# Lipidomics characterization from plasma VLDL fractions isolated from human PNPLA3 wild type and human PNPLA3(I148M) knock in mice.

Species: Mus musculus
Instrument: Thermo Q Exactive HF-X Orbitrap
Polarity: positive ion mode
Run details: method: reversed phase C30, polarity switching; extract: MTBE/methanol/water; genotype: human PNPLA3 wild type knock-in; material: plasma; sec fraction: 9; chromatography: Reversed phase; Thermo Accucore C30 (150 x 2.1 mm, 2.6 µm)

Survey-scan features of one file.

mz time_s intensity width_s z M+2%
368.2643 75 1.2e5 11 - -
320.2066 75 1.1e5 15 - -
357.9561 76 1.6e5 10 - -
327.0080 76 1.1e5 13 - -
276.1665 78 1.1e5 234 - -
211.1094 78 1.1e5 9 - -
393.2858 79 4.2e5 10 1 -
295.1533 79 3.3e5 11 1 -
312.1799 79 1.8e5 13 - -
376.2591 80 2.8e5 10 - -
340.2114 80 2.4e5 13 - -
343.2091 80 2.4e5 11 - -
277.2008 80 2.1e5 9 - -
321.2270 80 1.9e5 9 - -
436.3167 80 1.6e5 11 - -
242.2115 80 1.2e5 16 - -
421.3174 80 1.1e5 8 - -
201.0083 81 1.8e5 5 - -
322.2588 81 1.2e5 9 - -
228.0074 81 1.2e5 246 - -
229.0682 81 1.1e5 8 - -
338.1955 81 1.1e5 9 - -
305.2104 81 9.9e4 18 - -
285.2048 82 1.2e5 19 - -
294.2636 83 1.5e5 7 - -
333.0340 83 1.1e5 322 - -
225.1960 84 3.9e5 7 - -
267.1945 84 1.1e5 24 - -
271.1691 85 2.2e5 22 - -
403.1861 85 1.1e5 9 - -
209.1535 86 2.5e5 11 - -
353.0783 86 1.8e5 10 - -
237.1848 87 1.6e5 24 - -
260.2009 88 1.1e5 5 - -
263.2004 88 1.6e5 11 - -
324.2742 88 1.6e5 9 - -
303.1937 88 1.0e5 13 - -
387.1925 88 1.0e5 8 - -
307.2478 89 1.8e5 9 - -
298.2375 89 1.7e5 10 - -
243.0838 90 1.6e5 8 - -
250.1589 91 2.7e5 6 - -
242.2841 91 1.1e5 11 - -
214.2528 91 1.0e5 12 - -
209.1899 93 1.8e5 8 - -
250.2163 93 1.5e5 9 - -
298.2739 94 1.1e5 17 - -
337.2346 95 1.5e5 12 - -
268.1905 98 2.8e5 9 - -
258.2215 98 2.7e5 7 1 -
324.2530 98 1.2e5 11 - -
239.2003 98 1.0e5 14 - -
340.1388 99 1.1e5 10 - -
289.2371 99 3.7e5 8 - -
264.1744 100 3.5e5 7 - -
329.2083 100 1.6e5 10 - -
307.2263 100 1.5e5 11 - -
257.0992 100 1.3e5 10 - -
289.2160 101 1.4e5 15 - -
265.1776 101 1.1e5 14 - -
287.2003 102 1.2e5 27 - -
270.2425 102 1.0e5 33 - -
381.1097 107 2.8e5 11 1 -
416.2059 107 1.2e5 9 - -
290.0744 107 1.1e5 193 - -
387.1906 108 1.3e5 9 - -
417.4048 109 1.2e5 10 - -
232.1120 110 4.2e5 8 1 -
309.2420 110 2.8e5 11 1 -
311.2091 110 2.8e5 10 - -
426.3426 110 1.2e5 9 - -
355.2351 111 3.3e5 9 1 -
330.1798 111 2.1e5 9 - -
252.1957 111 1.1e5 10 - -
382.3161 111 1.0e5 11 - -
326.2687 112 2.8e5 11 1 -
354.3001 112 1.9e5 10 - -
331.2248 112 1.7e5 12 - -
271.1150 112 1.0e5 11 - -
211.1096 113 2.8e5 9 - -
289.1536 113 1.8e5 9 - -
273.2211 113 1.4e5 11 - -
313.1430 114 1.9e5 10 - -
269.2473 117 1.2e5 14 - -
302.3051 118 2.2e5 216 - -
317.1147 118 1.1e5 8 - -
316.3208 118 1.7e5 22 - -
383.2039 118 1.5e5 10 - -
234.2063 118 1.1e5 348 - -
205.0860 119 1.9e5 10 - -
342.1673 120 2.4e5 10 - -
209.0809 120 2.1e5 9 - -
265.1433 121 1.8e5 10 - -
620.4370 121 1.4e5 10 - -
300.2895 122 1.0e5 12 - -
475.4468 124 2.2e5 11 - -
576.4111 125 1.5e5 12 - -
532.3844 126 1.7e5 11 1 -
273.1847 126 1.2e5 11 - -
228.2685 126 1.0e5 34 - -
488.3581 127 1.5e5 11 - -
444.3318 128 1.3e5 10 - -
258.2790 129 1.7e5 14 - -
308.2792 130 1.4e5 30 - -
501.4626 131 2.3e5 12 - -
291.2526 131 1.0e5 57 - -
332.3309 135 1.3e5 14 - -
306.2719 135 1.1e5 48 - -
264.2532 136 1.1e5 11 - -
269.2087 137 2.5e5 12 - -
343.3680 137 1.6e5 10 - -
247.2267 139 1.2e5 11 - -
388.3976 143 2.1e5 11 - -
329.2105 148 2.2e5 10 1 -
381.3403 150 1.4e5 18 - -
445.4363 151 2.7e5 12 1 -
369.3837 152 1.2e5 21 - -
341.2661 153 2.1e5 18 1 -
306.2636 154 2.3e5 10 - -
289.2372 154 2.1e5 9 - -
482.3244 154 1.4e5 9 - -
311.2189 155 2.1e5 9 - -
502.3740 155 1.0e5 12 - -
398.3624 156 1.0e5 233 - -
283.2243 160 1.4e5 21 - -
310.2738 162 1.5e5 12 - -
338.3051 162 9.9e4 9 - -
315.2292 163 3.7e5 11 1 -
275.2368 163 2.3e5 11 1 -
266.2840 164 1.5e5 12 - -
284.3310 170 2.2e5 11 - -
480.1572 171 1.2e5 14 - -
503.4783 177 2.1e5 11 1 -
286.3102 177 2.9e5 10 1 -
619.4443 182 1.7e5 14 1 -
441.9997 183 1.1e5 223 - -
306.3000 183 1.1e5 43 - -
311.2554 187 2.2e5 39 - -
242.2841 189 1.5e5 8 - -
496.3399 191 2.4e5 9 1 -
312.3257 192 2.5e5 9 - -
485.4677 193 1.2e5 15 - -
551.3812 201 4.1e5 10 1 -
268.2997 202 4.1e5 9 1 -
370.3314 202 1.1e5 67 - -
380.9468 203 1.1e5 194 - -
242.2477 204 1.3e5 9 - -
292.2843 205 1.1e5 10 - -
275.2580 208 9.9e4 18 - -
297.2399 209 2.3e5 12 - -
488.2889 210 2.0e5 12 - -
588.4478 210 9.9e4 8 - -
486.3460 211 1.2e5 6 - -
544.4210 213 2.0e5 9 1 -
425.2871 214 2.8e5 15 1 -
420.3320 214 2.8e5 15 1 -
270.2789 214 1.0e5 10 - -
500.3947 217 3.5e5 9 1 -
352.2844 219 1.7e5 9 - -
637.3055 220 2.6e5 14 1 -
444.2624 220 1.8e5 12 - -
417.2972 221 1.2e5 9 - -
412.3417 222 3.2e5 10 1 -
638.4295 230 1.0e5 23 - -
637.4271 232 4.1e5 20 - -
407.2556 252 1.5e5 11 - -
299.2580 253 1.3e5 15 - -
559.1314 253 9.9e4 18 - -
554.1762 254 3.6e5 17 - -
425.2666 254 1.3e5 9 - -
371.1011 255 2.4e5 20 - -
447.2482 255 1.5e5 8 - -
285.2979 256 4.1e5 178 - -
555.1767 261 1.9e5 15 - -
556.1742 261 1.2e5 16 - -
314.3414 266 2.5e5 9 1 -
270.3154 285 1.1e5 7 - -
524.3710 295 2.3e5 9 1 -
325.2711 301 3.2e5 9 1 -
391.3416 310 1.0e5 25 - -
383.4440 315 2.1e5 79 - -
209.1536 337 2.8e5 184 - -
430.3640 337 2.6e5 27 - -
474.3903 338 3.3e5 18 1 -
431.3842 338 2.4e5 56 1 -
510.4365 361 1.4e5 10 - -
520.4208 362 1.0e5 5 - -
317.3048 367 1.5e5 9 - -
371.1011 367 1.2e5 20 - -
334.3313 367 1.1e5 7 - -
633.1503 368 1.2e5 14 - -
466.4106 368 1.2e5 12 - -
226.0120 383 3.0e5 323 - -
256.0867 383 2.9e5 5 - -
201.0083 383 2.5e5 5 - -
475.3934 392 1.1e5 97 - -
223.0699 393 1.3e5 20 - -
432.2381 393 1.1e5 112 - -
368.4249 394 2.3e5 23 - -
760.5781 394 2.1e5 201 - -
277.0692 394 1.1e5 31 - -
747.5660 395 1.9e5 232 - -
298.3103 395 1.3e5 18 - -
228.1456 396 1.0e5 93 - -
384.3469 398 3.0e5 126 - -
660.5164 398 1.1e5 44 - -
541.4506 399 2.8e5 200 - -
717.6125 399 1.9e5 90 - -
776.5730 400 2.1e5 48 - -
688.5208 401 3.7e5 268 1 -
364.3052 402 1.3e5 297 - -
368.3156 402 1.3e5 43 - -
259.2056 402 1.0e5 15 - -
733.5500 403 1.1e5 55 - -
470.3508 403 1.0e5 17 - -
356.9092 404 1.2e5 58 - -
211.1691 404 1.1e5 161 - -
716.5517 405 3.3e5 205 - -
220.9346 405 1.0e5 9 - -
287.1465 406 1.1e5 51 - -
820.5993 406 1.1e5 77 - -
385.3506 406 1.0e5 48 - -
659.5136 407 3.1e5 246 - -
790.5891 407 3.1e5 54 - -
645.4981 407 2.0e5 62 - -
258.1560 407 1.0e5 33 - -
585.4769 408 2.8e5 199 - -
732.5470 408 2.6e5 263 - -
557.4455 408 2.2e5 94 - -
528.4377 408 1.2e5 53 - -
450.3788 408 9.9e4 80 - -
209.0808 409 1.1e5 9 - -
450.3579 409 1.0e5 6 - -
487.3607 409 9.9e4 36 - -
436.3417 410 3.3e5 7 1 -
429.2401 410 2.4e5 9 - -
803.5437 410 2.2e5 7 - -
435.3216 410 1.8e5 7 - -
279.1582 410 1.7e5 37 - -
529.3252 410 1.3e5 14 - -
479.3480 410 3.0e5 8 - -
629.5030 410 2.3e5 99 - -
540.4107 410 1.0e5 57 - -
703.5402 411 2.5e5 99 - -
673.5292 411 2.0e5 72 - -
834.6153 411 1.6e5 52 - -
452.3579 411 1.5e5 83 - -
726.6921 411 1.2e5 11 - -
265.2386 411 1.0e5 101 - -
297.1670 411 9.9e4 91 - -
406.3527 412 1.1e5 82 - -
392.3366 413 1.2e5 75 - -
339.3732 414 1.5e5 69 - -
409.3712 416 1.4e5 135 - -
388.3419 417 2.7e5 7 - -
616.4903 417 9.9e4 100 - -
224.9248 418 9.9e4 14 - -
213.1708 419 1.2e5 9 - -
339.1388 419 1.1e5 56 - -
455.3772 419 1.1e5 107 - -
386.3264 419 1.0e5 69 - -
298.3102 419 9.9e4 10 - -
761.5821 419 1.1e5 51 - -
421.3520 421 1.1e5 90 - -
748.6836 421 1.0e5 29 - -
739.5734 422 4.1e5 46 - -
353.3243 422 9.9e4 37 - -
327.1775 423 1.2e5 70 - -
312.3258 423 1.1e5 10 - -
572.4639 425 1.1e5 54 - -
211.1441 425 1.0e5 15 - -
351.3296 426 1.8e5 82 - -
791.5922 426 1.2e5 68 - -
740.7000 427 1.3e5 45 - -
203.1503 427 1.1e5 31 - -
496.3849 429 1.4e5 337 - -
320.0359 430 1.0e5 157 - -
497.4241 431 2.6e5 82 - -
717.5558 431 1.4e5 74 - -
207.0854 431 1.1e5 14 - -
685.6190 431 1.0e5 18 - -
420.3681 432 2.0e5 111 - -
517.2564 432 1.1e5 8 - -
804.6047 434 1.2e5 92 - -
354.3365 435 2.6e5 91 - -
392.3731 435 1.2e5 7 - -
740.5776 435 2.0e5 48 - -
257.1606 435 1.2e5 108 - -
245.1720 435 9.9e4 33 - -
453.3979 437 2.2e5 83 - -
679.6352 439 3.2e5 91 1 -
211.0924 439 1.0e5 25 - -
665.5970 440 3.6e5 28 1 -
759.6732 440 2.2e5 33 - -
716.6300 440 1.9e5 30 - -
769.7141 440 1.8e5 43 1 -
478.4103 440 1.3e5 68 - -
785.6881 440 1.2e5 19 - -
476.3065 440 1.1e5 192 - -
725.6876 441 3.1e5 43 1 -
875.7561 441 1.6e5 36 - -
771.6722 441 1.1e5 28 - -
353.3027 442 1.1e5 4 - -
322.1861 442 1.0e5 11 - -
406.3290 442 4.0e5 122 1 -
760.6668 442 2.9e5 63 - -
378.3577 442 1.3e5 87 - -
297.2032 442 1.1e5 55 - -
704.2123 443 4.0e5 8 1 -
761.6910 443 2.2e5 36 - -
707.1694 444 1.6e5 8 - -
307.0313 444 1.1e5 218 - -
309.1673 446 1.0e5 126 - -
517.2565 446 1.0e5 13 - -
684.6603 447 1.5e5 43 - -
216.1456 447 1.0e5 194 - -
208.1695 448 1.3e5 168 - -
286.2375 451 1.1e5 34 - -
327.2015 451 1.0e5 111 - -
279.1813 452 1.2e5 94 - -
762.6930 453 9.9e4 6 - -
720.6524 454 1.1e5 42 - -
524.4190 454 1.0e5 11 - -
437.3608 455 2.0e5 74 - -
255.1449 455 1.1e5 70 - -
875.7560 456 1.3e5 27 - -
370.3315 456 1.0e5 15 - -
256.0868 456 1.0e5 50 - -
722.5889 457 3.7e5 93 - -
786.6856 457 1.4e5 19 - -
760.6969 457 1.1e5 22 - -
432.2381 457 9.9e4 91 - -
364.3419 457 3.1e5 191 - -
333.1525 457 1.1e5 128 - -
224.9226 457 1.0e5 13 - -
323.2189 457 1.0e5 68 - -
834.6153 458 1.2e5 10 - -
421.3519 458 1.1e5 42 - -
293.2088 458 1.0e5 24 - -
492.4026 460 1.9e5 19 - -
761.6921 460 1.7e5 37 - -
740.7005 460 1.2e5 34 - -
701.6907 461 1.1e5 46 - -
293.1722 461 1.0e5 84 - -
470.4204 462 2.7e5 22 1 -
322.1860 464 1.0e5 20 - -
355.3681 466 1.3e5 119 - -
256.2270 466 1.0e5 108 - -
277.2018 468 1.1e5 26 - -
283.2128 470 1.0e5 131 - -
279.1063 470 1.0e5 48 - -
684.6604 472 1.4e5 58 - -
487.3606 472 1.1e5 8 - -
356.9091 475 1.2e5 45 - -
441.2976 478 2.0e5 66 - -
320.0357 481 1.0e5 98 - -
229.1046 482 1.1e5 79 - -
209.1648 482 1.0e5 145 - -
458.3393 483 9.8e4 27 - -
512.3011 485 1.0e5 9 - -
689.5243 486 1.1e5 27 - -
309.2033 487 1.2e5 233 - -
265.2385 487 1.1e5 105 - -
266.1727 488 1.5e5 188 - -
419.3152 489 1.8e5 84 - -
313.1618 494 1.2e5 183 - -
361.3270 495 1.3e5 102 - -
227.1005 495 1.1e5 41 - -
312.3257 495 3.2e5 7 - -
294.9387 496 1.2e5 45 - -
225.1960 497 9.9e4 90 - -
1090.3922 498 1.1e5 22 - -
423.3449 502 2.3e5 133 - -
752.6362 502 1.4e5 27 - -
404.3313 503 1.2e5 162 - -
751.6328 504 3.4e5 26 - -
277.0692 504 1.5e5 121 - -
227.1005 504 1.1e5 111 - -
223.0698 505 2.0e5 18 - -
786.6854 505 1.2e5 11 - -
225.0652 505 1.1e5 15 - -
758.2218 505 1.0e5 38 - -
709.6819 506 1.8e5 39 1 -
291.2533 506 9.9e4 50 - -
689.5242 509 1.2e5 18 - -
256.0868 510 1.7e5 18 - -
323.2189 510 1.1e5 133 - -
269.2101 511 1.1e5 101 - -
492.4028 511 1.1e5 25 - -
781.1882 517 1.5e5 6 - -
368.3158 517 1.0e5 9 - -
224.0116 518 1.0e5 5 - -
211.0925 529 1.1e5 103 - -
661.4648 530 1.1e5 12 - -
656.5104 531 1.4e5 13 - -
717.6136 539 1.2e5 129 - -
385.2925 542 9.9e4 38 - -
240.1705 551 1.0e5 24 - -
226.0120 557 2.8e5 4 - -
243.0194 557 1.2e5 6 - -
